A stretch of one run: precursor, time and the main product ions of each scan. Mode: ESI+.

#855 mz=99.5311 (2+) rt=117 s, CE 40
56.9651:100 58.5049:6 67.5100:43 71.0490:4 72.0443:10 74.9754:4 76.5151:67 77.0127:6 78.9970:3 79.0179:26 85.5206:22 86.0180:2 88.0231:36 97.0077:16 97.0286:5

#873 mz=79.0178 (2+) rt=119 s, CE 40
56.9651:100 58.5048:5 67.5100:36 76.5151:49 85.5204:9 88.0233:2

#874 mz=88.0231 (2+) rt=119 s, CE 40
56.9651:100 58.5048:7 60.0448:3 67.5100:35 70.0652:3 76.5152:51 77.0129:3 79.0179:8 85.5205:14 88.0230:9

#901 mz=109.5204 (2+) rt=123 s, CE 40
56.9650:100 57.2159:9 59.7593:8 61.6404:8 63.0155:8 67.0545:20 67.5099:13 70.2987:9 76.5151:46 80.5251:9 82.0651:44 85.5204:19 88.0040:9 88.0235:16 90.9480:11 92.8556:9 97.0077:17 98.0124:32 104.3949:9 105.0031:9 139.8841:9 187.5674:9

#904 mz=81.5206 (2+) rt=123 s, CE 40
56.9651:100 58.5048:6 60.9581:15 67.5100:44 69.5066:7 76.5151:47 78.5117:8 85.5206:9

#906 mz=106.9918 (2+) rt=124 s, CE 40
53.3203:3 56.9651:16 60.9580:7 63.5919:3 71.9295:4 78.9973:8 79.0543:26 88.9527:26 88.9900:3 91.7569:3 97.0077:100 125.0121:4 125.9609:6 144.2734:3

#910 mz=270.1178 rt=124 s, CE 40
63.0482:96 74.0845:100 83.9906:96 108.0589:89

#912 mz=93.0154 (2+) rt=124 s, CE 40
55.4604:4 56.9651:100 57.0339:7 60.5022:4 60.9580:80 67.5100:13 69.5066:29 75.0260:7 76.0207:4 76.5151:5 78.5117:48 81.0147:4 82.0048:5 84.9597:43 87.5170:7 89.1269:4 91.0102:7 102.9704:4 123.0347:4 125.7513:4 145.6766:4 157.5370:4

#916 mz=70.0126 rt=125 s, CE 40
56.9651:100 58.5049:3 67.5100:38

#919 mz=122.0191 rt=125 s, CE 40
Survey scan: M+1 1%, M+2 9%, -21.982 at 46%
56.9651:33 61.0399:20 78.9970:5 79.0179:4 84.9597:100 88.0231:11 97.0077:21 99.0032:4 102.9705:23 105.0032:4 122.0191:45

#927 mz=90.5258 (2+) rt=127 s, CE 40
56.9651:100 58.5048:6 67.5100:41 76.5151:52 79.0178:7 85.5204:10 88.0231:11

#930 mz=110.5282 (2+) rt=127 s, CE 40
55.0546:13 56.9651:100 58.5047:4 60.0448:3 65.0390:3 67.5100:38 69.0336:3 70.0124:2 71.2559:2 76.5151:51 79.0177:54 83.0494:6 83.0602:3 85.5205:18 88.0231:79 93.0701:3 97.0286:4 105.0031:3 152.3326:2 161.0124:3 179.0229:3 220.3681:2

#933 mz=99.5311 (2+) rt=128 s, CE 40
55.0182:2 56.9651:100 58.5049:8 67.5100:37 70.0124:2 71.0490:5 72.0444:9 76.5151:62 77.0127:4 79.0178:23 83.0126:3 85.5204:21 86.0180:3 88.0232:33 97.0077:17 97.0285:5

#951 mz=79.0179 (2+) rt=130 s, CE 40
56.9651:100 58.5049:6 67.5100:37 74.9753:2 76.5151:50 85.5204:8 88.0232:3

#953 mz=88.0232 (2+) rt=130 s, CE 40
56.9651:100 58.5048:6 60.0447:3 67.5100:37 70.0653:3 76.5152:47 77.0129:4 79.0179:9 85.5206:10 86.0181:2 88.0231:7

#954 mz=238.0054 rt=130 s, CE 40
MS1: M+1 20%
55.2008:35 56.9651:100 74.5425:37 84.7862:39 122.9422:39 190.9525:62 197.4891:41

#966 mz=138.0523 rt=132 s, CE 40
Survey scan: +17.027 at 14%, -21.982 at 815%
56.9425:29 56.9651:12 61.9021:3 63.0614:3 72.9370:33 74.9526:3 78.9498:4 79.9491:5 81.0697:3 84.9597:100 90.9476:52 91.9484:4 102.9705:22 108.9578:26 109.9600:3 114.9706:27 115.9698:20 120.9807:14

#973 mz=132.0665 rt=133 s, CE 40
69.0700:18 86.0964:100 87.0996:3

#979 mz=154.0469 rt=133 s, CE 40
55.9348:51 57.0340:11 72.9372:58 78.9973:12 90.9477:69 97.0078:100 98.9844:26 99.0036:60 108.9584:12 125.0023:19 125.9617:13 135.9456:15 136.9533:25

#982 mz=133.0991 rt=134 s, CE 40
69.0700:22 86.0964:100 87.0996:15

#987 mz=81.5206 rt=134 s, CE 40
56.9651:100 60.9579:14

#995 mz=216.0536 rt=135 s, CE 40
56.9653:78 84.9596:100 86.0960:11 99.9417:11 102.9705:20 184.8469:10 188.9250:11 193.0019:21

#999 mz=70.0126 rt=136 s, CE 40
52.8320:3 56.9651:100 57.2243:3 58.5049:5 67.5100:34

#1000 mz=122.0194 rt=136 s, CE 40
56.9651:43 61.0399:10 78.9968:2 84.9597:100 88.0231:7 95.0491:2 97.0078:21 99.0032:4 102.9703:27 105.0032:6 122.0192:43

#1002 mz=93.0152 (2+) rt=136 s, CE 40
56.9651:100 57.0338:7 60.5018:6 60.9580:94 67.5100:7 69.5067:51 75.0260:11 76.5151:7 78.5117:54 84.9597:42 87.5170:10 91.0099:8 102.9705:7 180.4063:4

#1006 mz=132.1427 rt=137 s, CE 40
69.0700:20 86.0964:100 87.0994:4

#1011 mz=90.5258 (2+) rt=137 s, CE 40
56.9651:100 58.5048:6 67.5100:41 76.5152:49 79.0179:7 85.5206:9 88.0231:11

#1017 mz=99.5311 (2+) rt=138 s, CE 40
56.9651:100 58.5048:7 67.5100:35 71.0492:2 72.0443:11 76.5151:68 79.0178:25 85.5203:15 86.0180:5 88.0231:38 97.0077:17 97.0285:5

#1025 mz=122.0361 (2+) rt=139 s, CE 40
56.9651:100 58.5048:4 61.0397:11 67.5100:23 69.0337:10 74.9754:2 76.5151:32 79.0177:15 84.9597:56 85.5206:7 88.0231:18 95.0488:4 97.0077:16 97.9913:10 102.9703:13 105.0031:9 116.0019:8 143.0014:2 161.0112:15 179.0227:7

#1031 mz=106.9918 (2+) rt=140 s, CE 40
56.9651:22 60.9580:15 60.9868:4 62.5221:3 78.9973:8 79.0542:30 82.4647:3 85.8736:4 88.9527:30 88.9902:4 92.0828:5 97.0077:100 124.7048:4 125.0110:7 125.9608:6

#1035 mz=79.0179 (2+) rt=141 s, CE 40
56.9651:100 58.5048:6 67.5100:40 76.5151:45 79.0175:2 85.5204:7 88.0229:2 97.0078:3

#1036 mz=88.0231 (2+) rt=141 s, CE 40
56.9651:100 58.5049:5 59.0494:4 60.0447:2 67.5100:36 70.0652:2 76.5152:50 77.0127:3 79.0179:8 85.5205:10 88.0231:9

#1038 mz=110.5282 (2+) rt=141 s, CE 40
55.0545:2 56.9651:100 58.5049:4 67.0543:2 67.5100:36 69.0336:7 76.5151:38 79.0179:21 85.5205:8 88.0232:30 97.9913:4 116.0022:5 161.0117:10 179.0229:5

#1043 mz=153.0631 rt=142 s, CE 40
55.9345:14 60.9868:3 71.9298:3 72.9372:11 78.9970:16 88.9524:6 90.9477:5 92.0475:3 97.0077:100 105.1386:3 106.9915:4 108.9580:3 110.0352:6 125.0023:37 125.9614:5 138.1221:2

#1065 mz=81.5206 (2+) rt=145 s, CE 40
56.9651:100 58.5048:2 60.9580:13 67.5100:33 69.5066:8 76.5151:44 78.5117:8 85.5206:8

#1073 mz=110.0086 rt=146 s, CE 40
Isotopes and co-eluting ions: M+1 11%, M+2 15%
56.9651:100 82.0651:9 88.0229:36 89.0077:6 103.1277:6

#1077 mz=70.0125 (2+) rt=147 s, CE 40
56.9651:100 58.5050:3 63.2447:3 67.5100:45 76.5151:55 85.5207:4 110.6399:2 138.9490:2

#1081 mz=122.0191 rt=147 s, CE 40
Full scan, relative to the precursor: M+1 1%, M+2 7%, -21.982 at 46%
56.9651:24 61.0399:16 78.9970:3 84.9595:100 85.9628:4 97.0078:21 99.0029:4 102.9701:26 105.0034:7 122.0191:37

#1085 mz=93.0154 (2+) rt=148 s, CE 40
56.9651:84 57.0336:5 60.5015:6 60.9579:100 69.5065:46 71.0290:5 75.0257:19 76.5151:8 78.0133:5 78.5117:47 81.8852:4 84.9596:34 87.5167:8 90.0195:5 90.4357:4 91.0099:8 100.0156:4 102.9701:6 134.3385:4

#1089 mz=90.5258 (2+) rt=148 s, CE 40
56.9651:100 58.5048:6 67.5100:43 76.5152:53 79.0178:8 85.5205:10 88.0233:12

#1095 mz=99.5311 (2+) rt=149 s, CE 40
56.9651:100 58.5049:7 67.5100:38 72.0443:11 76.5151:57 77.0127:3 78.9970:3 79.0177:22 83.0126:3 85.5206:17 88.0232:28 97.0077:15 97.0285:4

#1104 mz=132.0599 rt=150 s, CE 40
86.0963:100 87.0995:2

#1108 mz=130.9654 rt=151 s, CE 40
86.0965:100

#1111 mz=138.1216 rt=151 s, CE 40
91.1130:100

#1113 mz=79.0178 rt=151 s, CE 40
56.9650:100 58.5048:5 67.5100:35 74.9753:2 76.5150:48

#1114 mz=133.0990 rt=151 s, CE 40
86.0964:100 87.0996:12

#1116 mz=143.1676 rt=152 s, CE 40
56.9651:12 84.9597:100 102.9704:26 120.9806:12 138.9916:2

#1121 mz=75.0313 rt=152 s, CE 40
51.4965:8 56.0497:40 56.9651:100 57.0337:57 58.0290:47 62.9896:9

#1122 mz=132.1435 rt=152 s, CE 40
86.0964:100 87.0998:4

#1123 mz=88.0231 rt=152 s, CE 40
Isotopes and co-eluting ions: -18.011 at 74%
56.9650:100 60.0447:3 74.9754:2 79.0178:9 88.0231:9

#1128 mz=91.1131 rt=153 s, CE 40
56.9651:100 74.9754:2 79.0178:8 88.0231:10 91.1131:3

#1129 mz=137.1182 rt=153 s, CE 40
72.9370:2 90.1099:3 90.9477:4 91.1132:100

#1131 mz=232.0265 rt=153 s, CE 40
75.8851:7 84.9597:12 86.0966:100 106.1157:7 119.0761:8 179.1471:7 183.8248:8 204.0316:9 207.7656:7

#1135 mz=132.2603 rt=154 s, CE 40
86.0964:100 87.0995:5

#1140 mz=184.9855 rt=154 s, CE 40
56.9652:5 57.9352:5 58.9430:6 72.9369:3 73.8792:3 75.9453:4 84.9597:49 102.9561:4 102.9701:10 110.1242:3 114.0656:4 114.9564:11 115.9643:3 116.9721:100 117.9795:86 120.9813:3 131.9745:6 132.9669:14 133.9738:3 161.9692:6 174.9850:16

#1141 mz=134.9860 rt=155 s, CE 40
55.9346:5 72.9371:3 78.9972:3 86.0964:100 87.0996:23 88.1030:19 88.9524:6 90.9477:3 97.0077:40 125.0024:7

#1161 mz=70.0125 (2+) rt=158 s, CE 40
56.3765:3 56.9651:100 65.0658:3 67.5100:41 76.5151:37 80.0755:3 85.5204:6 85.9136:3 89.8108:3 119.3236:2 122.3252:2 129.7063:3

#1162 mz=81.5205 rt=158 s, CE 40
56.9651:100 60.9580:17

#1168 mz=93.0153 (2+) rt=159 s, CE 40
50.0786:3 52.0153:4 54.2075:4 56.9651:100 58.0290:5 60.9580:85 67.5100:6 69.5067:58 72.6531:4 75.0260:10 76.5157:6 78.5117:53 81.0145:5 84.9597:45 90.0195:9 91.0102:9 102.9704:6 126.0972:4 167.9676:4 170.3465:4

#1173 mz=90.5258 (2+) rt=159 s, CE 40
56.9651:100 58.5049:6 67.5100:41 76.5151:55 79.0177:7 85.5203:9 88.0231:11

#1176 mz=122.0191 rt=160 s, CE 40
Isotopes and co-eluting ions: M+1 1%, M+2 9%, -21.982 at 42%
56.9651:32 61.0398:14 79.0179:9 84.9597:100 85.9628:4 88.0231:16 97.0077:21 99.0035:4 102.9704:25 105.0032:7 122.0191:35

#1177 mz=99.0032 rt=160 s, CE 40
56.9651:100 71.0492:4 72.0443:4 78.9972:5 79.0179:27 88.0232:30 97.0077:25 99.0032:16

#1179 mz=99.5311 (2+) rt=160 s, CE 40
56.9651:100 58.5049:7 67.5100:42 72.0443:8 76.5151:61 77.0126:3 78.9970:2 79.0177:24 85.5204:17 88.0232:37 97.0077:18 97.0284:6

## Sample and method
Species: Canis lupus familiaris
Mass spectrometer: Thermo Q Exactive Orbitrap
Sample: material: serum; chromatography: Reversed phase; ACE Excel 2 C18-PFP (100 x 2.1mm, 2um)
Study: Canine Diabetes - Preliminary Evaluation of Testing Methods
